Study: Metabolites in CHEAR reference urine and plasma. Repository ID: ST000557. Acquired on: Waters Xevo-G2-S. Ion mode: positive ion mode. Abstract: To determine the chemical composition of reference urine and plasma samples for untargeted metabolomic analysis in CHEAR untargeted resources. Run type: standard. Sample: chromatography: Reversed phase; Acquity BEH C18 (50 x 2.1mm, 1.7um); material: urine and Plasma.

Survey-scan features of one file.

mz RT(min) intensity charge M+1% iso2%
252.219 3.13 1.1e3 - - -
208.099 3.15 1.4e3 - - -
206.044 3.15 1.3e3 - - -
318.888 3.15 1.1e3 - - -
429.402 3.16 2.1e3 - - -
136.061 3.16 1.5e3 - - -
171.146 3.16 1.4e3 - - -
174.086 3.16 1.0e3 - - -
538.539 3.16 9.1e2 - - -
284.206 3.18 8.5e2 - - -
334.863 3.20 1.4e3 - - -
135.992 3.20 1.1e3 - - -
234.950 3.22 6.0e3 - - -
334.873 3.22 2.3e3 - - -
582.586 3.22 1.8e3 - - -
193.928 3.22 1.7e3 - - -
384.341 3.22 1.0e3 - - -
102.132 3.22 9.3e2 - - -
339.859 3.22 7.8e2 - - -
107.060 3.23 1.0e3 - - -
582.597 3.25 1.7e3 - - -
565.568 3.25 1.1e3 - - -
185.004 3.27 8.9e2 - - -
386.849 3.27 7.9e2 - - -
282.910 3.28 2.9e3 - - -
130.533 3.28 1.3e3 - - -
104.107 3.28 1.0e3 - - -
98.984 3.30 2.1e3 - - -
291.904 3.30 1.0e3 - - -
236.959 3.30 8.9e2 - - -
386.837 3.30 8.1e2 - - -
182.958 3.33 1.6e3 - - -
132.075 3.33 1.3e3 - - -
282.908 3.35 3.0e3 - - -
241.886 3.37 2.0e3 - - -
174.089 3.37 1.3e3 - - -
284.909 3.37 8.2e2 - - -
338.338 3.38 1.5e3 - - -
108.068 3.38 1.0e3 - - -
334.884 3.38 9.5e2 - - -
195.995 3.38 8.8e2 - - -
300.897 3.40 1.3e3 - - -
239.938 3.42 1.4e3 - - -
137.962 3.42 7.9e2 - - -
102.032 3.44 2.0e3 - - -
122.546 3.44 1.3e3 - - -
523.849 3.44 9.0e2 - - -
206.049 3.44 7.8e2 - - -
184.982 3.47 1.2e3 - - -
523.860 3.47 1.1e3 - - -
277.859 3.47 9.7e2 - - -
182.960 3.49 1.4e3 - - -
154.986 3.49 8.7e2 - - -
104.107 3.52 1.2e3 - - -
241.890 3.52 9.1e2 - - -
223.987 3.54 1.7e3 - - -
194.117 3.58 1.7e3 - - -
582.586 3.58 8.0e2 - - -
130.159 3.59 3.7e3 - - -
171.149 3.59 1.9e3 - - -
171.147 3.61 1.5e3 - - -
224.122 3.61 1.0e3 - - -
104.105 3.61 1.0e3 - - -
224.128 3.64 1.5e3 - - -
406.333 3.66 8.5e2 - - -
210.934 3.68 8.1e2 - - -
300.892 3.69 1.4e3 - - -
230.895 3.69 1.0e3 - - -
217.099 3.69 8.4e2 - - -
164.922 3.71 2.6e3 - - -
305.160 3.71 1.1e3 - - -
232.910 3.73 1.2e3 - - -
216.922 3.73 1.2e3 - - -
157.081 3.75 1.3e3 - - -
436.868 3.75 1.3e3 - - -
372.882 3.75 1.1e3 - - -
230.891 3.75 1.1e3 - - -
702.868 3.77 2.5e3 - - -
498.914 3.77 1.7e3 - - -
261.123 3.77 1.3e3 - - -
420.891 3.77 9.7e2 - - -
430.908 3.78 4.9e3 - - -
362.926 3.78 4.7e3 - - -
566.888 3.78 3.0e3 - - -
158.963 3.78 2.6e3 - - -
906.834 3.78 1.2e3 - - -
644.835 3.78 1.1e3 - - -
508.855 3.78 9.8e2 - - -
640.832 3.78 9.2e2 - - -
838.809 3.78 8.4e2 - - -
226.951 3.80 1.2e4 - - -
430.915 3.80 6.4e3 - - -
498.902 3.80 4.8e3 - - -
634.873 3.80 2.8e3 - - -
702.861 3.80 2.6e3 - - -
770.861 3.80 2.0e3 - - -
232.916 3.80 1.6e3 - - -
566.864 3.80 1.5e3 - - -
157.084 3.80 1.4e3 - - -
974.826 3.80 1.3e3 - - -
504.867 3.80 1.3e3 - - -
572.852 3.80 1.3e3 - - -
216.918 3.80 9.9e2 - - -
141.953 3.80 9.9e2 - - -
556.865 3.80 9.1e2 - - -
436.875 3.80 8.5e2 - - -
368.878 3.80 8.5e2 - - -
640.855 3.80 8.3e2 - - -
90.977 3.80 8.1e2 - - -
498.893 3.82 2.5e3 - - -
425.288 3.82 1.6e3 - - -
838.849 3.82 1.5e3 - - -
559.520 3.82 1.4e3 - - -
440.872 3.82 1.3e3 - - -
294.934 3.82 1.2e3 - - -
229.140 3.83 6.4e3 - - -
164.919 3.83 2.6e3 - - -
261.129 3.83 1.3e3 - - -
406.327 3.83 1.3e3 - - -
440.863 3.83 1.0e3 - - -
349.185 3.83 8.7e2 - - -
488.872 3.85 9.8e2 - - -
252.065 3.87 1.0e3 - - -
300.898 3.88 1.1e3 - - -
337.103 3.88 9.3e2 - - -
304.898 3.90 1.3e3 - - -
171.149 3.92 1.4e3 - - -
133.063 3.92 1.2e3 - - -
305.159 3.92 1.1e3 - - -
164.930 3.94 1.4e3 - - -
157.082 3.94 1.1e3 - - -
556.278 3.94 7.8e2 - - -
559.511 3.95 9.3e2 1 54 -
217.105 3.97 1.5e3 - - -
142.939 4.00 1.5e3 - - -
194.127 4.00 9.3e2 - - -
223.980 4.00 8.7e2 - - -
172.957 4.02 2.5e3 - - -
131.533 4.02 9.2e2 - - -
261.135 4.04 1.2e3 - - -
234.958 4.04 8.4e2 - - -
102.033 4.06 2.2e3 - - -
122.547 4.06 1.5e3 - - -
425.280 4.06 1.2e3 - - -
142.942 4.08 1.3e3 - - -
183.988 4.09 8.7e2 - - -
180.991 4.11 8.7e2 - - -
234.948 4.14 2.7e3 - - -
139.987 4.16 1.6e3 - - -
194.115 4.16 1.5e3 - - -
154.990 4.16 8.2e2 - - -
279.092 4.18 3.0e3 - - -
241.881 4.18 8.7e2 - - -
138.991 4.18 8.5e2 - - -
217.106 4.19 1.2e3 - - -
172.957 4.21 3.0e3 - - -
110.520 4.21 1.8e3 1 10 -
224.127 4.21 1.3e3 - - -
223.988 4.24 1.4e3 - - -
174.954 4.28 1.4e3 - - -
174.089 4.28 7.9e2 - - -
98.988 4.30 1.8e3 - - -
224.132 4.30 9.4e2 - - -
223.984 4.31 1.4e3 - - -
104.107 4.31 9.5e2 - - -
172.956 4.33 3.0e3 - - -
194.116 4.33 2.2e3 - - -
261.130 4.33 1.6e3 - - -
110.519 4.33 1.2e3 - - -
183.986 4.35 9.6e2 - - -
224.120 4.35 8.5e2 - - -
122.547 4.37 2.1e3 - - -
102.033 4.37 1.9e3 - - -
282.910 4.37 1.3e3 - - -
239.938 4.37 8.0e2 - - -
224.126 4.38 1.5e3 - - -
164.921 4.40 1.5e3 - - -
217.102 4.44 1.1e3 - - -
305.153 4.47 9.2e2 - - -
141.960 4.49 3.6e3 - - -
252.062 4.49 9.3e2 - - -
425.294 4.50 9.2e2 - - -
194.111 4.54 1.1e3 - - -
182.960 4.60 1.5e3 - - -
133.063 4.64 1.1e3 - - -
234.955 4.66 2.3e3 - - -
142.940 4.66 1.3e3 - - -
252.070 4.66 9.6e2 - - -
167.010 4.66 7.9e2 - - -
164.917 4.73 9.1e2 - - -
305.158 4.73 8.9e2 - - -
171.151 4.74 2.0e3 - - -
174.088 4.74 8.8e2 - - -
154.990 4.74 7.9e2 - - -
139.988 4.76 1.5e3 - - -
195.994 4.76 8.7e2 - - -
223.988 4.78 1.3e3 - - -
171.147 4.81 1.6e3 - - -
217.109 4.83 8.5e2 - - -
158.005 4.85 1.0e3 - - -
